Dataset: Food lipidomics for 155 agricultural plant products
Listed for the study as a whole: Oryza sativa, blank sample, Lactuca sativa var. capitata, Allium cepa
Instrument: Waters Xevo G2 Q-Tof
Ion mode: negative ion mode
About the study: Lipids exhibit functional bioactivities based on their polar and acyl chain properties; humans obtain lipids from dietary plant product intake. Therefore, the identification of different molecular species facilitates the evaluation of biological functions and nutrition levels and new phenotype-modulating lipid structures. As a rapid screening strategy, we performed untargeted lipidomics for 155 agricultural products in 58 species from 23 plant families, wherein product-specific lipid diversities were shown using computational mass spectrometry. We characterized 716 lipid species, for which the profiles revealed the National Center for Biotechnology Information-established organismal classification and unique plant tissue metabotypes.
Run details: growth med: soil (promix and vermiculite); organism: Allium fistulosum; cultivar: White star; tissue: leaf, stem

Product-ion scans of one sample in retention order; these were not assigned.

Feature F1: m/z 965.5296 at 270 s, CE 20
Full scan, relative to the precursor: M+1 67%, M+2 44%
498.1823  4.5;
540.1695  15.0;
542.1768  2.5;
550.2073  3.4;
553.1752  8.3;
554.1923  12.2;
555.1934  32.5;
556.1724  9.5;
556.2066  16.6;
557.2120  2.9;
597.2232  2.9;
626.2014  14.5;
627.1933  9.1;
687.2178  2.5;
905.5112  4.0;
906.5244  2.8;
909.5201  21.4;
965.5179  100.0

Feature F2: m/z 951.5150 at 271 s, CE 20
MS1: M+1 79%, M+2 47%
540.1661  18.8;
541.1672  8.1;
542.1699  3.6;
552.1968  2.0;
553.1739  3.7;
554.1799  15.0;
555.1898  39.6;
556.1894  15.9;
557.1958  7.7;
569.1949  2.1;
626.2036  10.1;
627.2189  10.5;
628.2103  5.5;
905.5089  9.2;
906.5101  6.2;
907.5128  6.6;
908.5136  1.9;
951.5132  100.0

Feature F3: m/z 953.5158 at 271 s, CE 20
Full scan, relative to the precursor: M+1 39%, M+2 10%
540.1666  18.1;
541.1681  14.5;
542.1703  10.0;
553.1901  4.7;
554.1846  12.8;
555.1863  46.9;
556.1907  33.4;
557.1925  18.4;
558.1904  6.0;
626.2091  6.0;
627.2017  8.8;
628.1985  9.9;
629.2171  4.3;
906.5110  14.2;
907.5101  10.4;
908.5148  4.4;
951.5105  49.4;
953.5144  100.0

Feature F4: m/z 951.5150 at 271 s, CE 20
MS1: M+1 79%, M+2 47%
327.8276  1.6;
497.1825  1.7;
540.1655  16.4;
541.1753  8.5;
542.1647  3.4;
553.1905  2.4;
554.1832  14.5;
555.1893  39.7;
556.1904  14.6;
557.1907  8.3;
569.2131  2.3;
626.2000  10.1;
627.2130  8.1;
628.2151  6.7;
905.5074  12.6;
906.5064  10.0;
907.5128  5.1;
951.5146  100.0

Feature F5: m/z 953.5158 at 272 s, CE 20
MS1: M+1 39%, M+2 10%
540.1650  19.1;
541.1545  9.4;
541.1845  6.1;
542.1705  9.0;
554.1756  11.1;
555.1867  40.5;
556.1898  46.9;
557.1912  21.7;
626.1984  8.0;
627.2054  7.9;
628.2038  10.6;
629.2092  4.4;
905.5115  3.9;
906.5067  12.9;
907.5182  10.8;
908.5111  5.0;
951.5111  61.0;
953.5176  100.0

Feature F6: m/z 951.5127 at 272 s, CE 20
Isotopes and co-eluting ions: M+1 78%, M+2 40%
540.1662  13.9;
540.4147  2.0;
541.1721  9.5;
542.1589  1.9;
551.2015  2.0;
553.1778  5.9;
554.1794  12.9;
555.1887  34.4;
556.1924  16.7;
557.1875  5.1;
626.2032  4.7;
627.1938  10.6;
628.2133  5.0;
629.2134  2.5;
905.5041  11.4;
906.5008  7.9;
909.4866  2.1;
951.5108  100.0

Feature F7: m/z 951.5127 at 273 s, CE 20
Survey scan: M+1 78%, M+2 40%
495.1772  2.9;
540.1733  12.8;
541.1742  3.2;
542.1600  2.3;
553.1752  3.8;
554.1785  13.4;
555.1915  35.5;
556.1846  19.6;
557.1923  5.5;
566.1662  2.5;
626.2075  6.4;
627.2088  6.4;
628.2190  3.5;
744.9785  3.3;
905.5179  9.3;
906.5094  6.5;
907.5131  6.9;
951.5170  100.0

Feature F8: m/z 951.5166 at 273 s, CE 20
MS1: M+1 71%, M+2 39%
365.0621  3.3;
540.1558  17.8;
541.1711  9.5;
550.2025  3.5;
551.2098  3.3;
552.2131  3.2;
553.1865  5.1;
554.1773  12.3;
555.1893  40.2;
556.1975  27.9;
557.2008  5.6;
609.1891  4.2;
626.2225  3.5;
628.2223  6.9;
905.4897  4.7;
906.5269  9.4;
907.5095  3.3;
951.5129  100.0

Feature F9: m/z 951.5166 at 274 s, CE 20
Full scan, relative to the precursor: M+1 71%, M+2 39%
496.2160  5.7;
540.1633  24.2;
541.1688  4.5;
542.1685  2.4;
553.1774  2.5;
554.1791  16.6;
555.1838  34.5;
556.1725  12.4;
556.1990  8.3;
557.2058  11.5;
568.2097  2.4;
602.2793  2.5;
626.2056  3.4;
627.2106  6.4;
852.4999  2.9;
905.5044  9.6;
906.4953  7.8;
951.5103  100.0

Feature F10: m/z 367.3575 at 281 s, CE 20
134.8944  10.7;
349.3418  5.1;
367.3537  100.0

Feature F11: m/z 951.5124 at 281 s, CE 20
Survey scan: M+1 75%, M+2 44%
99.9514  3.6;
522.1724  2.8;
540.1620  22.4;
541.1655  10.0;
542.1657  3.8;
553.1287  4.8;
554.1798  9.7;
555.1837  52.6;
556.1899  24.0;
557.1960  8.5;
626.2010  9.9;
627.2140  10.5;
628.2179  7.1;
688.8817  2.9;
905.5063  13.4;
906.5062  7.5;
907.5131  10.7;
951.5137  100.0

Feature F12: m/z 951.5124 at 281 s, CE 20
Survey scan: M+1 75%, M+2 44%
539.1591  1.8;
540.1676  20.6;
541.1679  6.2;
542.1618  5.6;
550.1882  2.6;
553.1738  2.7;
554.1773  11.5;
555.1872  58.4;
556.1904  18.4;
557.1904  8.1;
626.2023  7.3;
627.2050  6.2;
628.2181  5.1;
629.2169  1.8;
905.5066  8.9;
906.5171  5.4;
907.5150  6.9;
951.5140  100.0

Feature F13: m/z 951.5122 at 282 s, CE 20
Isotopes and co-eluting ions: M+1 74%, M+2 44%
497.1831  1.9;
540.1695  17.9;
541.1667  12.9;
542.1646  5.0;
553.1772  4.2;
554.1791  14.7;
555.1877  39.4;
556.1907  22.4;
557.1934  6.7;
569.1992  3.3;
596.1916  2.2;
626.2014  11.8;
627.2037  11.1;
628.2202  4.9;
905.5034  7.6;
906.5137  7.0;
907.5373  5.9;
951.5145  100.0

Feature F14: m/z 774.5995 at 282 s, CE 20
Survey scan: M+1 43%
110.9844  36.5;
111.0265  1.3;
111.0584  6.2;
255.2432  0.9;
359.3079  0.8;
390.2175  1.1;
774.5991  100.0

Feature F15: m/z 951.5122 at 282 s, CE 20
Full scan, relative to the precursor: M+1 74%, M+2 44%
540.1599  23.6;
541.1683  7.2;
542.1696  3.5;
551.1996  3.0;
553.1724  4.2;
554.1851  11.7;
555.1897  41.1;
556.1902  20.9;
557.1949  8.6;
569.2051  2.3;
626.1988  10.1;
627.2043  8.9;
628.2114  3.2;
905.5000  10.6;
906.5099  11.1;
907.5153  5.7;
908.5073  2.2;
951.5128  100.0

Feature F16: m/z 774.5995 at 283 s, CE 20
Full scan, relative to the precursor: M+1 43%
110.9843  38.8;
111.0525  1.5;
111.9897  1.0;
283.2501  1.0;
391.2578  1.1;
774.6047  100.0

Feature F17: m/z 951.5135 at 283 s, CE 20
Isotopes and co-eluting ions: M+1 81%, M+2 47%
540.1642  20.2;
541.1751  11.1;
542.1727  5.1;
551.1911  2.0;
553.1837  2.6;
554.1807  14.3;
555.1896  43.7;
556.1934  17.8;
557.1838  6.4;
569.1895  2.1;
570.2100  1.1;
626.2064  8.7;
627.2044  7.9;
628.2155  5.4;
905.5081  10.7;
906.5079  5.9;
907.5155  6.4;
951.5165  100.0

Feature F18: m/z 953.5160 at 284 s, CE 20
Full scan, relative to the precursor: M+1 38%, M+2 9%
540.1688  22.5;
541.1718  14.0;
542.1660  8.4;
553.1737  3.1;
554.1786  13.3;
555.1925  41.9;
556.1959  41.9;
557.1921  26.4;
558.1914  6.1;
615.1838  3.7;
626.1954  5.6;
627.2140  10.4;
628.2106  10.4;
906.5063  13.5;
907.5076  7.8;
908.5076  5.4;
951.5086  52.4;
953.5165  100.0

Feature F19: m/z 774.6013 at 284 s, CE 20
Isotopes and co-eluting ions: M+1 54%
110.9857  40.3;
112.9867  1.6;
774.6031  100.0

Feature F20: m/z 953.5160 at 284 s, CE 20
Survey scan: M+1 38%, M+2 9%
540.1642  16.7;
541.1707  17.0;
542.1650  7.2;
553.1796  4.8;
554.1777  11.4;
555.1857  40.4;
556.1945  33.3;
557.1908  20.1;
569.2021  4.7;
626.1989  4.6;
627.2044  10.6;
628.2145  7.2;
629.2128  6.9;
905.5076  5.1;
906.5078  11.6;
907.5266  7.0;
951.5165  47.0;
953.5176  100.0

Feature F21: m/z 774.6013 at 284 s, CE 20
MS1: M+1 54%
110.9853  40.6;
280.2449  1.8;
281.2157  1.0;
390.2345  0.9;
391.2524  1.1;
395.0544  0.9;
493.5237  1.0;
517.9009  1.1;
749.3007  0.8;
774.5961  100.0

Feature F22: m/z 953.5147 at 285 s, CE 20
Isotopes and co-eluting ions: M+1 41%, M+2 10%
540.1655  26.7;
541.1741  20.1;
542.1718  8.5;
554.1896  13.1;
555.1855  43.0;
556.1892  35.7;
557.1861  19.3;
599.1700  4.5;
626.1915  6.6;
627.2256  6.2;
628.2042  12.6;
629.1922  6.1;
905.4989  5.8;
906.5042  9.5;
907.5040  9.1;
908.5012  4.9;
951.5015  61.1;
953.5132  100.0

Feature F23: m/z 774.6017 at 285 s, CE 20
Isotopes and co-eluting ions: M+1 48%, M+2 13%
110.9857  48.4;
111.9851  1.9;
458.8482  2.0;
742.5718  1.0;
774.5992  100.0

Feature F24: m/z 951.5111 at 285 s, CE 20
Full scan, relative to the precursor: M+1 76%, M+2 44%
540.1646  15.4;
541.1582  10.4;
542.1620  2.8;
552.2256  1.8;
553.1768  2.5;
554.1831  12.7;
555.1885  42.3;
556.1933  19.5;
557.1867  9.7;
609.1943  2.7;
626.2125  6.4;
627.2151  8.1;
628.2001  2.0;
628.2239  4.5;
629.2276  1.8;
905.5078  8.9;
906.5069  4.7;
951.5098  100.0

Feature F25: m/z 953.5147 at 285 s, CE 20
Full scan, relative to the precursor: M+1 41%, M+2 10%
540.1685  31.7;
541.1758  15.1;
542.1652  8.4;
554.1835  13.0;
555.1888  42.3;
555.7518  4.8;
556.1893  47.9;
556.3521  5.3;
557.1879  31.6;
558.1932  10.6;
570.2106  4.6;
627.2084  11.9;
628.2106  9.4;
629.2249  5.4;
906.4871  12.4;
907.5115  5.4;
951.5078  56.1;
953.5206  100.0

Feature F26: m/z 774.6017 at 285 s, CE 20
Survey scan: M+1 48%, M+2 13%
110.9853  48.3;
382.4226  1.2;
774.6027  100.0

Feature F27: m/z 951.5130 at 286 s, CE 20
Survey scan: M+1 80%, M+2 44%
540.1708  19.4;
541.1716  7.3;
553.1869  6.0;
554.1877  9.9;
555.1907  45.2;
556.1933  14.7;
557.1906  4.4;
557.2128  2.3;
569.1898  2.2;
569.2230  2.3;
626.2021  7.0;
627.2105  13.2;
628.2034  2.9;
629.2167  4.0;
905.5069  10.3;
906.5090  8.8;
907.5126  5.1;
951.5107  100.0

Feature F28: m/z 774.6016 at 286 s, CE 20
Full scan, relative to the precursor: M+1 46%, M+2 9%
110.9858  60.6;
309.2336  2.1;
373.0147  2.1;
383.3521  1.6;
390.2433  2.4;
476.1257  1.4;
503.5174  2.6;
685.0000  1.2;
774.6027  100.0

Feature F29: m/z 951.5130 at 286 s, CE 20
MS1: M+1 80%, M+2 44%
523.6102  4.3;
540.1657  25.7;
541.1667  7.2;
541.2763  3.2;
542.1652  7.5;
551.1874  2.8;
554.1821  15.0;
555.1965  44.1;
556.1864  14.7;
557.1929  4.9;
567.1969  3.0;
626.2120  9.9;
627.2200  11.5;
628.2255  3.8;
905.5013  5.2;
906.4969  14.6;
908.5197  3.1;
951.5103  100.0

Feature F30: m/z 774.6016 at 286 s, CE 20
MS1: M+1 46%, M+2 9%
110.9852  42.6;
388.8305  1.1;
390.2306  1.7;
440.4277  0.9;
774.6007  100.0

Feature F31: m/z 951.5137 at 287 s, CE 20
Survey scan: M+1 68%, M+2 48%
486.5169  11.4;
540.1682  37.7;
541.1754  15.3;
554.1823  16.8;
555.1883  81.2;
556.1962  35.4;
557.1878  9.4;
558.2042  4.0;
568.1584  3.1;
626.1971  27.2;
627.2028  10.9;
627.2526  3.1;
628.2031  15.6;
905.5135  31.3;
906.4968  17.3;
907.5128  10.6;
908.5211  3.6;
951.5135  100.0

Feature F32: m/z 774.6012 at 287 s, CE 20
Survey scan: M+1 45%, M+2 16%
110.9857  43.0;
111.0373  0.9;
139.8245  1.0;
383.3327  1.5;
390.2479  1.8;
567.7457  1.3;
774.6002  100.0

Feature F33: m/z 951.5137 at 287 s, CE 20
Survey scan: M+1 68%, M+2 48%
368.3835  3.3;
497.1832  4.0;
540.1617  14.8;
541.1761  6.9;
542.1601  6.4;
554.1957  30.2;
555.1914  43.1;
556.1846  12.1;
557.1902  8.5;
568.2012  2.7;
596.1593  4.5;
613.2078  6.6;
626.2183  10.3;
628.2137  10.6;
629.2106  4.1;
905.5074  18.9;
906.4984  6.0;
951.5118  100.0

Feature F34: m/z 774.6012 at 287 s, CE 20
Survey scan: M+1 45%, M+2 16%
110.9848  41.5;
111.9223  0.9;
280.2369  1.1;
365.1704  1.4;
553.3499  1.1;
699.5031  1.1;
774.6014  100.0

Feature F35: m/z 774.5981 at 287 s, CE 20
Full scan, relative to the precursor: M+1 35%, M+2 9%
110.9867  36.7;
153.0018  1.4;
160.8391  1.8;
254.2198  1.0;
268.7791  1.0;
473.1413  0.9;
771.5685  1.2;
774.6085  100.0

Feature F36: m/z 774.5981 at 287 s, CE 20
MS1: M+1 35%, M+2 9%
100.0621  2.3;
110.9860  90.9;
112.9900  2.6;
160.8420  2.8;
160.8554  1.9;
160.8976  2.4;
199.0449  2.4;
201.1528  5.5;
253.2079  2.5;
279.2280  6.0;
421.1018  1.9;
496.1051  2.6;
774.5998  100.0

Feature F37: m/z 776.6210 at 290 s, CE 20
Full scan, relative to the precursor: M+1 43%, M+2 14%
100.9360  1.8;
110.9853  42.0;
131.9940  0.8;
155.0054  1.6;
162.8376  1.9;
204.9286  1.3;
207.1037  0.9;
391.2373  1.0;
392.2662  1.0;
441.0680  1.0;
569.2342  1.2;
718.5326  1.3;
774.6054  0.8;
776.6196  100.0

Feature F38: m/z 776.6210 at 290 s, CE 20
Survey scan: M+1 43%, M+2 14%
110.9857  44.3;
112.9844  1.6;
547.1942  1.4;
745.2979  2.2;
776.6135  100.0

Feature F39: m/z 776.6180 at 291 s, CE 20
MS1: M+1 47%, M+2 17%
110.9867  49.1;
111.0359  1.3;
149.0536  1.6;
192.7911  1.0;
272.9877  1.2;
383.3622  1.1;
393.2526  1.0;
405.1013  1.3;
410.2735  1.0;
776.6219  100.0

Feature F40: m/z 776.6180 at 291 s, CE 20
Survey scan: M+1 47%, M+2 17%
110.9857  47.2;
160.8485  2.0;
414.7592  2.7;
774.5982  1.0;
776.6219  100.0

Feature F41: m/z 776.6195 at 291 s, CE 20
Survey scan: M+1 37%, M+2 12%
110.9856  40.8;
111.9867  1.6;
776.6195  100.0

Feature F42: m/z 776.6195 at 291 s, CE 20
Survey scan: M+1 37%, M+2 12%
110.9843  27.4;
392.2554  1.0;
556.3592  0.6;
569.7345  0.7;
776.6182  100.0

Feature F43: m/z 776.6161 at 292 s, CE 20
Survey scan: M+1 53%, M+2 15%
110.9843  36.9;
111.9929  1.4;
112.9881  0.8;
383.3531  1.2;
392.2550  0.8;
559.4413  0.7;
776.6172  100.0

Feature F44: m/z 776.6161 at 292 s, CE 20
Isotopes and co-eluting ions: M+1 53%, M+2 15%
110.9847  52.8;
776.6199  100.0

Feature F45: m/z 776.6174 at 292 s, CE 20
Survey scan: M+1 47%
110.9742  11.4;
110.9853  48.2;
123.9054  2.3;
361.6983  2.9;
383.3598  1.7;
392.2520  2.1;
776.6221  100.0

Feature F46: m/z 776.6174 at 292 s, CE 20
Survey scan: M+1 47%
110.9852  40.8;
111.9881  1.4;
776.6192  100.0

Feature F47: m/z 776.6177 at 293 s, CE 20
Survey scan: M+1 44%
110.9859  48.6;
596.5507  4.2;
758.5911  3.2;
776.6226  100.0

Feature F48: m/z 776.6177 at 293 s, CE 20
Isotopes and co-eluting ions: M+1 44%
110.9857  44.0;
360.3697  1.5;
383.3751  1.5;
776.6201  100.0

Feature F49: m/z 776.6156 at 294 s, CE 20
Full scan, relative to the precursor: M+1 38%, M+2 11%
110.9852  60.7;
439.4001  2.3;
578.8036  1.4;
776.6155  100.0

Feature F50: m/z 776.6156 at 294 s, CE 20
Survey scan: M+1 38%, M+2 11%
110.9840  38.0;
111.0408  1.0;
111.9938  1.1;
452.3250  1.0;
452.9585  2.2;
578.5245  1.1;
776.6172  100.0

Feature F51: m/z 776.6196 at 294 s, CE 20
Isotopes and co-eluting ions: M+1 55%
110.9846  58.9;
638.6874  4.5;
776.6183  100.0

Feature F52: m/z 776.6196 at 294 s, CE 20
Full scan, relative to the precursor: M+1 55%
110.9867  34.2;
111.9899  1.5;
112.9893  1.0;
390.8399  0.7;
440.0989  4.0;
582.0052  1.2;
698.6077  1.1;
776.6205  100.0

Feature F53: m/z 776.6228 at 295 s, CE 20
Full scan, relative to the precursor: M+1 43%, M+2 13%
110.9857  100.0;
111.9867  2.8;
392.2600  6.4;
486.3439  2.7

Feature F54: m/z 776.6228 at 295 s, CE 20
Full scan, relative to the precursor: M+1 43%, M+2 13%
110.9854  42.7;
111.0654  0.9;
261.8887  1.0;
776.6169  100.0

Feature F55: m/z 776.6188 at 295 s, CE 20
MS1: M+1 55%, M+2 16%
100.9312  1.4;
109.0817  1.2;
110.9857  54.5;
776.6169  100.0

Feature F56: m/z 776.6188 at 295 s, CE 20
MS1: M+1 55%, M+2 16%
110.9840  35.8;
312.0944  0.7;
737.5945  1.9;
776.6224  100.0

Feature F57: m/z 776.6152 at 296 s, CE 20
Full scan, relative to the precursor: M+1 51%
110.9867  45.8;
137.0022  1.2;
164.8246  1.1;
278.2057  1.4;
282.1402  1.3;
282.2544  1.5;
384.3600  2.6;
391.4104  2.7;
392.2543  0.9;
449.0760  1.0;
774.2853  0.9;
775.1138  7.3;
776.6219  100.0

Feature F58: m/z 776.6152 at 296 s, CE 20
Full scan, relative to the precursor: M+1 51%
110.9867  23.4;
111.0675  4.9;
235.9348  0.7;
383.3481  0.9;
392.2581  1.3;
436.0024  0.7;
436.7010  0.6;
447.3178  0.7;
744.6105  3.4;
776.6122  100.0

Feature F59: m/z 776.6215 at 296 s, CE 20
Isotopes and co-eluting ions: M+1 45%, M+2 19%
110.9835  56.2;
110.9924  14.8;
112.9904  2.5;
243.1753  1.5;
354.9929  3.2;
383.3531  2.1;
610.9128  1.1;
776.6165  100.0

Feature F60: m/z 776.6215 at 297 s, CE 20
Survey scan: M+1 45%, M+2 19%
110.9850  33.5;
111.0137  2.0;
118.1589  1.2;
136.1696  1.5;
304.3452  0.8;
311.0777  0.8;
320.2451  0.7;
434.2271  0.8;
625.7405  2.3;
716.5778  1.8;
776.6178  100.0

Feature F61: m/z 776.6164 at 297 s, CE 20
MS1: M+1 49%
110.9866  53.3;
111.9961  1.5;
225.0607  1.2;
237.0439  1.4;
279.2471  1.8;
300.9918  1.5;
304.0669  1.5;
758.6199  1.2;
764.8737  7.1;
774.5692  2.2;
776.6189  100.0

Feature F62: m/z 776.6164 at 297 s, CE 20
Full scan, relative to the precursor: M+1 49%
110.9878  41.7;
111.1474  1.5;
162.8430  2.3;
318.3599  1.2;
566.6481  1.3;
577.8071  3.2;
758.5945  1.3;
774.1948  2.0;
776.6232  100.0

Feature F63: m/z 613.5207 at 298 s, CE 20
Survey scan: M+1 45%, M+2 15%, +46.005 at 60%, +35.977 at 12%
323.1955  2.6;
493.4639  100.0;
494.4187  7.3;
494.4642  37.3;
495.4741  2.9

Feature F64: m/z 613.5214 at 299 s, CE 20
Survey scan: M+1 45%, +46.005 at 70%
449.4734  3.6;
493.4710  100.0;
494.4727  33.5;
495.4729  6.1

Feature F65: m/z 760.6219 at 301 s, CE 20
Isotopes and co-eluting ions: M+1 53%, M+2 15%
110.9857  20.9;
110.9999  3.1;
269.2278  2.2;
410.2671  1.2;
410.2879  0.6;
411.1543  0.9;
420.3160  0.5;
446.3914  0.8;
465.7961  0.8;
488.9367  0.5;
552.0085  1.4;
607.8983  1.3;
706.1224  1.0;
760.6227  100.0

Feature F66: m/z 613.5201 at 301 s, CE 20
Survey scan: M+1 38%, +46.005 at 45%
418.7046  2.9;
493.4693  100.0;
494.4665  58.6;
495.4737  16.2

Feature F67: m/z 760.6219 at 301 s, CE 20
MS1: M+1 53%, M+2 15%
110.9860  22.6;
568.9922  1.1;
717.3899  0.8;
747.4280  0.9;
748.5677  0.7;
760.6219  100.0

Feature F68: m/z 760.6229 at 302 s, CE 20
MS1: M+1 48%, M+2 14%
110.9850  46.0;
277.2173  1.0;
444.9167  1.0;
747.5753  1.1;
760.6227  100.0

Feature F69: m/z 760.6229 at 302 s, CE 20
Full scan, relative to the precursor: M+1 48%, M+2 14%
110.9860  24.7;
110.9922  8.7;
111.9906  0.5;
163.1464  0.9;
410.2893  1.0;
602.8495  0.6;
740.5625  0.9;
747.4193  0.7;
760.6208  100.0

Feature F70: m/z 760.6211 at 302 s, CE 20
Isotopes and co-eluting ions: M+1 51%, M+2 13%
110.9794  13.3;
110.9858  37.9;
128.8767  0.9;
278.2141  0.8;
410.2717  1.1;
693.4913  1.2;
760.6180  100.0

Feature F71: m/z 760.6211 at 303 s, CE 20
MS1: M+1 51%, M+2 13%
110.9852  31.3;
111.0326  0.9;
111.9501  0.9;
277.2208  1.8;
410.2650  1.2;
468.4508  1.3;
760.6246  100.0

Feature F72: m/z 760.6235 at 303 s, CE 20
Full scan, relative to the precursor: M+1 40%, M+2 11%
110.9852  41.5;
111.0578  1.2;
373.8035  2.0;
392.2476  1.5;
760.6236  100.0

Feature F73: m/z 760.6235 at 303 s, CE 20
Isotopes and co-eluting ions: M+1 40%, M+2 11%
110.9866  29.9;
111.9913  0.6;
224.0675  0.8;
417.8875  0.8;
520.5169  0.9;
728.5934  1.7;
748.5775  0.8;
760.6190  100.0

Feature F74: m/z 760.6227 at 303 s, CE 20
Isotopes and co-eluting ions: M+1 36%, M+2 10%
110.9845  35.1;
167.8605  1.8;
222.9629  0.8;
371.7726  1.0;
671.4746  0.8;
760.6252  100.0
